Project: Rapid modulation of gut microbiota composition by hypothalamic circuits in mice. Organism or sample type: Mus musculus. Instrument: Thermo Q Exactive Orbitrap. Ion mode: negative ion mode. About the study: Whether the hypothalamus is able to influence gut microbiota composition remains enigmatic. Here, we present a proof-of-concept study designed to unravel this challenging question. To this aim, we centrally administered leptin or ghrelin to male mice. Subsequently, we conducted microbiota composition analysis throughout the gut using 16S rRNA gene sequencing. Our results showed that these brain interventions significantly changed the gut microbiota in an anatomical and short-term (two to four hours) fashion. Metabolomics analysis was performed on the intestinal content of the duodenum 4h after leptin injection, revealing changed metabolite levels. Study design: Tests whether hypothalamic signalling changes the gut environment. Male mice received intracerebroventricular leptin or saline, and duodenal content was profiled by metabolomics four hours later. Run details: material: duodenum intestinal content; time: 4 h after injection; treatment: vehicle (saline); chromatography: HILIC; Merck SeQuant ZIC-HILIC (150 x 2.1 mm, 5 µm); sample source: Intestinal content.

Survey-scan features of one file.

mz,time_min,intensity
182.9237,0.24,6.8e4
189.0417,0.24,2.0e4
118.9320,0.29,4.8e4
146.9231,0.29,3.3e4
187.0623,0.29,2.0e4
183.0052,0.35,1.2e5
149.9894,0.35,3.6e4
101.9820,0.35,2.2e4
91.0073,0.40,5.2e5
150.8877,0.40,6.5e4
155.0473,0.40,3.1e4
195.9771,0.40,2.2e4
89.0251,0.46,7.4e5
330.9187,0.46,7.6e4
96.9230,0.46,4.8e4
229.9374,0.46,2.1e4
121.9453,0.51,7.2e5
92.9287,0.51,5.0e5
102.9578,0.51,1.4e5
186.8925,0.51,2.9e4
94.9726,0.51,2.5e4
112.9828,0.57,4.7e4
89.0250,0.67,8.1e5
132.9930,0.67,6.6e5
120.0215,0.67,2.5e4
90.9901,0.67,2.4e4
115.0413,0.67,1.9e4
68.9958,0.73,8.8e5
132.8691,0.73,7.6e5
91.0018,0.78,5.8e5
91.0276,0.78,1.4e5
405.1952,0.78,1.4e5
565.2846,0.84,5.8e5
337.2053,0.84,2.1e5
347.1867,0.89,2.7e5
389.2004,0.89,1.6e5
209.0670,0.89,4.4e4
383.3535,0.95,7.8e5
355.3221,0.95,7.3e5
327.2906,0.95,7.1e5
381.3378,0.95,6.7e5
375.2756,0.95,6.4e5
377.1979,0.95,5.9e5
391.1789,0.95,5.3e5
393.1930,0.95,5.2e5
363.1815,0.95,3.6e5
391.2626,0.95,3.4e5
325.2387,0.95,3.2e5
379.2133,0.95,2.8e5
365.1976,0.95,2.4e5
321.2437,0.95,1.8e5
379.1770,0.95,1.4e5
255.2329,0.95,1.4e5
407.2108,0.95,1.3e5
365.2466,0.95,1.2e5
283.2641,0.95,8.9e4
172.0990,1.00,9.4e5
349.2416,1.00,7.7e5
187.0984,1.00,4.8e5
375.1848,1.00,4.6e5
131.0726,1.00,3.3e5
158.0833,1.00,2.6e5
158.9922,1.00,1.3e5
79.9566,1.00,9.5e4
116.0367,1.00,8.2e4
381.1924,1.00,6.0e4
277.1227,1.06,7.9e5
135.9722,1.06,5.9e5
515.2675,1.06,4.1e5
235.0258,1.06,3.9e5
96.0100,1.06,3.3e5
135.0326,1.06,2.7e5
166.0156,1.06,2.3e5
342.2476,1.06,1.1e5
495.2609,1.06,5.9e4
91.9905,1.06,4.5e4
91.0156,1.06,4.4e4
313.0994,1.12,5.0e5
219.0311,1.12,4.8e5
134.8663,1.12,3.9e5
121.0057,1.12,2.9e5
278.1067,1.12,2.3e5
395.2082,1.12,2.1e5
136.8644,1.12,1.8e5
315.0964,1.12,1.6e5
118.0173,1.12,1.3e5
92.9756,1.12,5.9e4
388.9692,1.12,4.0e4
340.1186,1.17,7.4e5
121.0308,1.17,6.2e5
501.3213,1.17,4.9e5
257.1759,1.17,4.0e5
255.1603,1.17,2.8e5
132.0501,1.17,1.5e5
191.0105,1.17,1.2e5
126.9304,1.17,1.2e5
484.2734,1.17,1.2e5
138.0318,1.17,8.5e4
416.2650,1.17,8.5e4
137.0004,1.17,8.4e4
156.0063,1.17,7.0e4
233.1550,1.17,6.3e4
136.0528,1.17,5.8e4
133.9930,1.17,3.5e4
245.9842,1.23,9.2e5
166.9948,1.23,8.1e5
61.9864,1.23,4.1e5
134.0009,1.23,3.2e5
218.9657,1.23,3.2e5
281.0988,1.23,3.0e5
271.2275,1.23,2.8e5
171.0674,1.23,2.6e5
554.3161,1.23,2.6e5
159.1037,1.23,1.9e5
556.3315,1.23,1.2e5
150.9921,1.23,1.1e5
126.0210,1.23,7.5e4
222.0116,1.23,6.2e4
69.0095,1.23,6.2e4
169.0881,1.23,5.2e4
448.2184,1.23,4.2e4
140.0002,1.23,3.2e4
125.0369,1.23,2.3e4
185.1191,1.28,5.6e5
101.0254,1.28,4.3e5
157.0517,1.28,4.2e5
227.1294,1.28,2.6e5
94.0054,1.28,1.4e5
187.1348,1.28,1.1e5
63.9926,1.28,9.4e4
140.0114,1.28,5.9e4
201.1139,1.34,7.3e5
143.0361,1.34,6.8e5
373.2595,1.34,5.7e5
113.0258,1.34,5.6e5
287.0357,1.34,5.3e5
127.0415,1.34,3.7e5
137.0256,1.34,3.3e5
71.0137,1.34,2.6e5
283.1550,1.34,2.6e5
227.0930,1.34,1.9e5
387.2389,1.34,1.9e5
502.3245,1.34,1.7e5
241.1447,1.34,1.7e5
381.0290,1.34,1.6e5
215.0927,1.34,1.6e5
369.2287,1.34,1.6e5
149.0475,1.34,1.3e5
269.1393,1.34,8.1e4
183.1034,1.34,7.9e4
135.0213,1.34,6.3e4
375.2753,1.39,6.7e5
144.9246,1.39,5.8e5
133.0155,1.39,5.6e5
134.8959,1.39,3.9e5
293.1791,1.39,3.8e5
161.0466,1.39,3.3e5
195.0342,1.39,3.1e5
159.0673,1.39,2.4e5
100.9346,1.39,2.2e5
185.0828,1.39,1.9e5
353.2337,1.39,5.9e4
175.0985,1.45,9.7e5
96.9610,1.45,9.1e5
176.0395,1.45,4.5e5
162.9834,1.45,3.2e5
187.0620,1.45,3.1e5
113.0004,1.45,3.0e5
151.0411,1.45,2.9e5
156.0676,1.45,1.5e5
186.0780,1.45,1.3e5
178.0518,1.45,1.3e5
165.0314,1.45,9.8e4
407.2804,1.50,9.6e5
296.9813,1.50,8.1e5
79.9566,1.50,7.5e5
138.9717,1.50,5.7e5
375.1842,1.50,5.5e5
116.9082,1.50,5.3e5
401.2189,1.50,5.3e5
142.0519,1.50,5.2e5
409.1901,1.50,5.2e5
87.0092,1.50,5.0e5
80.9632,1.50,3.8e5
163.0412,1.50,3.7e5
443.2572,1.50,2.5e5
340.0487,1.50,2.1e5
183.0049,1.50,1.9e5
79.9556,1.50,1.8e5
391.1793,1.50,1.6e5
175.0620,1.56,7.7e5
173.0462,1.56,5.9e5
393.1951,1.56,5.7e5
121.0306,1.56,4.8e5
138.0208,1.56,2.8e5
203.0931,1.56,2.2e5
89.0352,1.56,2.1e5
287.1501,1.56,9.7e4
245.1396,1.56,7.9e4
82.9465,1.56,7.2e4
